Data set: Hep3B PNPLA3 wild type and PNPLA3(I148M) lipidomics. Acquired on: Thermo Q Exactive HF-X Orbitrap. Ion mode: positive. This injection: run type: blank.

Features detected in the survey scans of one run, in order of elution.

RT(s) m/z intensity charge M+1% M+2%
1444 353.136 1.4e5 - - -
1444 761.582 1.3e5 - - -
1444 878.641 1.2e5 - - -
1444 539.542 1.1e5 - - -
1444 293.210 8.7e4 - - -
1445 687.660 1.6e5 - - -
1445 701.677 1.5e5 - - -
1445 682.487 1.3e5 - - -
1445 660.602 1.1e5 - - -
1445 1012.013 1.1e5 - - -
1446 940.851 1.7e5 - - -
1446 587.550 1.6e5 - - -
1446 294.243 1.6e5 - - -
1446 432.238 1.5e5 - - -
1446 663.610 1.4e5 - - -
1446 594.573 1.3e5 - - -
1446 777.576 1.3e5 - - -
1447 635.578 1.9e5 - - -
1447 266.138 1.6e5 - - -
1447 216.196 1.6e5 - - -
1447 966.040 1.5e5 - - -
1447 374.302 1.4e5 - - -
1447 311.294 1.4e5 - - -
1447 704.658 1.3e5 - - -
1448 409.198 1.4e5 - - -
1448 742.681 1.1e5 - - -
1448 478.316 1.9e5 - - -
1448 220.934 1.6e5 - - -
1448 321.241 1.3e5 - - -
1448 286.246 1.3e5 - - -
1448 275.117 1.0e5 - - -
1448 287.080 9.9e4 - - -
1449 624.544 1.5e5 - - -
1449 299.221 1.4e5 - - -
1449 202.107 1.0e5 - - -
1450 552.244 1.4e5 - - -
1450 558.421 1.2e5 - - -
1450 761.648 1.2e5 - - -
1450 483.272 1.1e5 - - -
1450 399.308 1.1e5 - - -
1450 408.332 1.1e5 - - -
1451 237.185 1.6e5 - - -
1452 211.169 1.5e5 - - -
1452 325.310 1.4e5 - - -
1452 726.612 1.4e5 - - -
1452 457.273 1.2e5 - - -
1452 338.217 9.4e4 - - -
1452 295.956 9.2e4 - - -
1453 609.563 1.5e5 - - -
1453 1007.942 1.3e5 - - -
1453 993.068 1.1e5 - - -
1453 546.527 9.7e4 - - -
1454 722.589 1.8e5 - - -
1454 233.153 1.5e5 - - -
1454 999.874 1.4e5 - - -
1454 464.357 1.3e5 - - -
1454 759.714 1.2e5 - - -
1454 218.108 1.1e5 - - -
1456 820.713 1.7e5 - - -
1456 535.545 1.6e5 - - -
1456 452.358 1.5e5 - - -
1456 277.910 1.4e5 - - -
1456 322.272 1.3e5 - - -
1456 253.216 1.2e5 - - -
1456 498.901 1.2e5 - - -
1456 732.661 1.7e5 - - -
1456 234.206 1.5e5 - - -
1456 505.044 1.3e5 - - -
1456 593.493 1.3e5 - - -
1456 698.649 1.0e5 - - -
1457 538.509 1.7e5 - - -
1457 389.251 1.4e5 - - -
1457 476.306 1.2e5 - - -
1457 308.243 1.2e5 - - -
1457 309.168 1.1e5 - - -
1457 616.490 9.7e4 - - -
1458 757.693 1.8e5 - - -
1458 708.494 1.8e5 - - -
1458 594.601 1.7e5 - - -
1458 605.604 1.6e5 - - -
1458 353.230 1.5e5 - - -
1458 447.345 1.3e5 - - -
1458 719.617 1.2e5 - - -
1458 352.321 1.0e5 - - -
1459 731.686 1.6e5 - - -
1459 594.573 1.2e5 - - -
1459 321.241 1.2e5 - - -
1459 330.300 1.1e5 - - -
1460 483.272 1.7e5 - - -
1460 439.231 1.7e5 - - -
1460 518.260 1.6e5 - - -
1460 213.148 1.5e5 - - -
1460 275.117 1.3e5 - - -
1460 658.624 1.3e5 - - -
1460 330.170 1.3e5 - - -
1460 377.326 1.2e5 - - -
1460 574.558 1.2e5 - - -
1460 783.672 1.1e5 - - -
1460 336.326 1.0e5 - - -
1460 329.194 9.9e4 - - -
1461 835.618 1.5e5 - - -
1461 432.238 1.4e5 - - -
1461 401.353 1.4e5 - - -
1461 781.693 1.3e5 - - -
1461 287.200 8.3e4 - - -
1462 848.631 1.4e5 - - -
1462 243.019 1.3e5 - - -
1462 209.081 1.3e5 - - -
1462 502.317 1.1e5 - - -
1463 372.321 1.9e5 - - -
1463 820.599 1.8e5 - - -
1463 211.169 1.5e5 - - -
1463 804.718 1.4e5 - - -
1463 248.124 1.4e5 - - -
1463 258.206 1.2e5 - - -
1463 294.148 1.0e5 - - -
1464 247.092 1.9e5 - - -
1464 704.659 1.8e5 - - -
1464 609.564 1.1e5 - - -
1464 983.814 1.3e5 - - -
1464 689.638 1.3e5 - - -
1464 498.901 1.1e5 - - -
1464 307.189 9.8e4 - - -
1464 253.180 7.8e4 - - -
1465 696.220 1.8e5 - - -
1465 335.221 1.7e5 - - -
1465 241.216 1.5e5 - - -
1465 465.448 1.4e5 - - -
1465 987.889 1.4e5 - - -
1465 694.690 1.2e5 - - -
1465 407.425 1.1e5 - - -
1466 280.263 1.8e5 - - -
1466 251.200 1.6e5 - - -
1466 993.068 1.5e5 - - -
1466 518.369 1.3e5 - - -
1466 341.108 9.6e4 - - -
1467 443.335 1.3e5 - - -
1467 361.222 1.1e5 - - -
1468 221.154 1.7e5 - - -
1468 710.691 1.7e5 - - -
1468 327.251 1.6e5 - - -
1468 649.631 1.6e5 - - -
1468 303.232 1.4e5 - - -
1468 338.217 1.1e5 - - -
1468 239.201 9.6e4 - - -
1469 965.036 1.7e5 - - -
1469 707.635 1.2e5 - - -
1469 287.081 1.1e5 - - -
1469 637.595 1.1e5 - - -
1469 476.306 1.1e5 - - -
1469 695.643 1.1e5 - - -
1470 207.159 1.3e5 - - -
1470 293.174 1.1e5 - - -
1471 774.671 1.9e5 - - -
1471 737.509 1.7e5 - - -
1471 965.864 1.7e5 - - -
1471 356.909 1.5e5 - - -
1471 235.100 1.4e5 - - -
1471 266.196 1.1e5 - - -
1471 263.116 1.0e5 - - -
1471 815.779 1.0e5 - - -
1471 835.617 9.0e4 - - -
1471 577.513 1.8e5 - - -
1471 552.486 1.7e5 - - -
1471 761.649 1.5e5 - - -
1471 685.436 1.4e5 - - -
1471 435.456 1.3e5 - - -
1471 999.872 1.1e5 - - -
1472 369.311 1.4e5 - - -
1472 593.493 1.4e5 - - -
1472 266.138 1.3e5 - - -
1472 302.791 1.1e5 - - -
1473 302.196 1.6e5 - - -
1473 563.534 1.3e5 - - -
1473 442.301 1.3e5 - - -
1473 608.549 9.1e4 - - -
1474 257.267 1.5e5 - - -
1474 267.195 1.4e5 - - -
1474 202.107 1.0e5 - - -
1474 878.639 9.1e4 - - -
1475 243.207 1.5e5 - - -
1475 594.572 8.4e4 - - -
1476 1007.863 1.8e5 - - -
1476 682.487 1.5e5 - - -
1476 220.934 1.4e5 - - -
1476 705.692 1.1e5 - - -
1477 304.248 1.2e5 - - -
1477 353.136 1.0e5 - - -
1478 251.185 2.0e5 - - -
1478 646.633 1.6e5 - - -
1478 265.216 1.6e5 - - -
1478 701.677 1.5e5 - - -
1478 725.518 1.3e5 - - -
1478 289.180 1.2e5 - - -
1478 1007.944 1.2e5 - - -
1478 695.645 1.1e5 - - -
1479 447.345 1.4e5 - - -
1479 216.159 1.3e5 - - -
1479 801.725 1.2e5 - - -
1479 616.490 1.0e5 - - -
1479 286.246 1.0e5 - - -
1479 715.598 9.7e4 - - -
1479 269.074 1.7e5 - - -
1479 287.200 1.3e5 - - -
1479 235.101 1.3e5 - - -
1479 658.652 1.1e5 - - -
1480 463.353 1.9e5 - - -
1480 407.424 1.6e5 - - -
1481 464.357 1.6e5 - - -
1481 330.300 1.6e5 - - -
1481 246.170 1.3e5 - - -
1481 243.195 1.3e5 - - -
1481 223.169 1.3e5 - - -
1481 415.127 9.0e4 - - -
1482 580.517 1.5e5 - - -
1482 336.326 1.2e5 - - -
1482 722.528 1.2e5 - - -
1482 685.436 1.1e5 - - -
1483 469.393 1.9e5 - - -
1483 966.039 1.7e5 - - -
1483 649.659 1.6e5 - - -
1483 505.044 1.5e5 - - -
1483 439.231 1.5e5 - - -
1483 239.128 1.5e5 - - -
1483 722.589 1.5e5 - - -
1483 637.556 1.4e5 - - -
1483 265.253 1.2e5 - - -
1483 268.175 1.1e5 - - -
1484 216.196 1.5e5 - - -
1484 609.564 1.4e5 - - -
1484 305.268 1.4e5 - - -
1484 401.353 1.2e5 - - -
1484 207.159 1.2e5 - - -
1485 558.422 1.6e5 - - -
1485 520.333 1.3e5 - - -
1485 409.371 1.3e5 - - -
1485 234.206 1.3e5 - - -
1485 505.510 1.2e5 - - -
1485 783.673 1.1e5 - - -
1485 360.323 1.1e5 - - -
1486 316.284 1.7e5 - - -
1486 409.198 1.5e5 - - -
1486 965.863 1.3e5 - - -
1486 281.173 1.2e5 - - -
1486 594.572 1.2e5 - - -
1486 608.390 8.9e4 - - -
1486 563.534 1.7e5 - - -
1486 637.596 1.5e5 - - -
1486 1007.945 1.3e5 - - -
1486 663.610 1.2e5 - - -
1486 815.779 1.2e5 - - -
1486 449.434 1.1e5 - - -
1486 848.631 8.8e4 - - -
1487 297.242 1.9e5 - - -
1487 993.067 1.8e5 - - -
1487 313.236 1.6e5 - - -
1487 270.279 1.3e5 - - -
1487 252.181 1.2e5 - - -
1487 244.154 9.7e4 - - -
1488 202.144 1.9e5 - - -
1488 581.494 1.7e5 - - -
1488 237.185 1.7e5 - - -
1488 327.252 1.5e5 - - -
1488 386.196 1.5e5 - - -
1488 309.227 1.3e5 - - -
1488 465.448 1.3e5 - - -
1488 761.582 1.3e5 - - -
1488 602.590 1.3e5 - - -
1488 719.616 1.3e5 - - -
1488 566.543 1.2e5 - - -
1488 399.347 1.2e5 - - -
1488 269.174 1.1e5 - - -
1489 275.200 1.5e5 - - -
1489 372.321 1.4e5 - - -
1489 218.139 1.2e5 - - -
1489 270.243 1.1e5 - - -
1490 549.481 2.0e5 - - -
1490 401.324 1.5e5 - - -
1490 834.728 1.3e5 - - -
1490 271.227 1.3e5 - - -
1490 295.957 9.8e4 - - -
1490 288.253 9.6e4 - - -
1491 537.431 1.6e5 - - -
1491 648.649 1.3e5 - - -
1491 272.258 1.2e5 - - -
1491 326.253 1.1e5 - - -
1491 518.369 1.1e5 - - -
1491 352.321 1.1e5 - - -
1492 820.599 1.8e5 - - -
1492 425.364 1.7e5 - - -
1492 400.254 1.7e5 - - -
1492 374.302 1.6e5 - - -
1492 272.222 1.5e5 - - -
1492 621.525 1.5e5 - - -
1492 204.123 1.5e5 - - -
1492 308.243 1.4e5 - - -
1492 693.687 1.4e5 - - -
1492 677.663 1.4e5 - - -
1492 255.195 1.3e5 - - -
1492 759.714 1.3e5 - - -
1492 736.541 1.2e5 - - -
1492 309.204 1.2e5 - - -
1492 330.170 1.2e5 - - -
1492 707.635 1.1e5 - - -
1493 775.711 1.9e5 - - -
1493 442.301 1.8e5 - - -
1493 577.572 1.6e5 - - -
1493 423.420 1.6e5 - - -
1493 605.604 1.5e5 - - -
1493 1043.943 1.5e5 - - -
1493 622.603 1.4e5 - - -
1493 353.136 1.3e5 - - -
1493 224.149 1.1e5 - - -
1493 302.196 1.1e5 - - -
1493 231.120 9.5e4 - - -
1494 293.210 1.3e5 - - -
1494 452.358 1.1e5 - - -
1494 682.487 1.0e5 - - -
1494 938.009 9.5e4 - - -
1494 987.890 1.4e5 - - -
1494 681.685 1.4e5 - - -
1494 233.153 1.3e5 - - -
1494 299.221 1.2e5 - - -
1494 319.284 1.1e5 - - -
1494 380.975 1.1e5 - - -
1494 369.311 1.1e5 - - -
1494 303.232 9.2e4 - - -
1495 731.688 1.7e5 - - -
1495 761.650 1.5e5 - - -
1495 820.714 1.4e5 - - -
1495 439.231 1.4e5 - - -
1495 255.232 1.2e5 - - -
1496 594.601 1.7e5 - - -
1496 277.216 1.6e5 - - -
1496 679.604 1.5e5 - - -
1496 341.267 1.4e5 - - -
1496 300.289 1.2e5 - - -
1496 260.186 1.2e5 - - -
1496 804.717 1.2e5 - - -
1497 213.148 1.1e5 - - -
1497 1007.943 9.9e4 - - -
1497 202.107 9.7e4 - - -
1498 251.200 2.0e5 - - -
1498 291.253 1.7e5 - - -
1498 496.385 1.4e5 - - -
1498 281.173 1.0e5 - - -
1499 248.124 1.3e5 - - -
1500 1041.928 1.7e5 - - -
1500 294.148 1.3e5 - - -
1500 209.117 1.1e5 - - -
1500 783.672 1.0e5 - - -
1501 393.297 2.0e5 - - -
1501 508.996 1.9e5 - - -
1501 413.266 1.9e5 - - -
1501 300.155 1.7e5 - - -
1501 1012.918 1.7e5 - - -
1501 328.114 1.7e5 - - -
1501 356.146 1.5e5 - - -
1501 399.308 1.2e5 - - -
1501 445.289 1.2e5 - - -
1501 409.198 1.2e5 - - -
1501 229.105 1.1e5 - - -
1501 255.059 1.1e5 - - -
1501 266.137 1.0e5 - - -
1501 413.324 1.0e5 - - -
1501 444.187 9.2e4 - - -
1501 457.350 8.5e4 - - -
1502 634.876 2.0e5 - - -
1502 278.965 1.6e5 - - -
1502 709.613 1.6e5 - - -
1502 489.315 1.6e5 - - -
1502 261.110 1.6e5 - - -
1502 346.953 1.5e5 - - -
1502 599.882 1.5e5 - - -
1502 389.251 1.4e5 - - -
1502 414.940 1.3e5 - - -
1502 608.877 1.3e5 - - -
1502 412.321 1.0e5 - - -
1502 243.157 8.5e4 - - -
1502 280.992 2.0e5 - - -
1502 351.099 2.0e5 - - -
1502 731.459 1.8e5 2 61 -
1502 753.471 1.8e5 2 46 -
1502 709.446 1.7e5 - - -
1502 544.894 1.5e5 - - -
1502 287.126 1.4e5 - - -
1502 413.885 1.4e5 - - -
1502 229.141 9.0e4 - - -
1502 820.013 8.9e4 - - -
1502 459.157 8.6e4 - - -
1502 602.859 8.4e4 - - -
1502 552.687 7.9e4 - - -
1503 211.217 1.7e5 - - -
1503 257.084 1.6e5 - - -
1503 306.895 1.6e5 - - -
1503 392.994 1.4e5 - - -
1503 246.945 1.3e5 - - -
1503 402.902 1.3e5 - - -
1503 372.883 1.2e5 - - -
1503 274.942 1.2e5 - - -
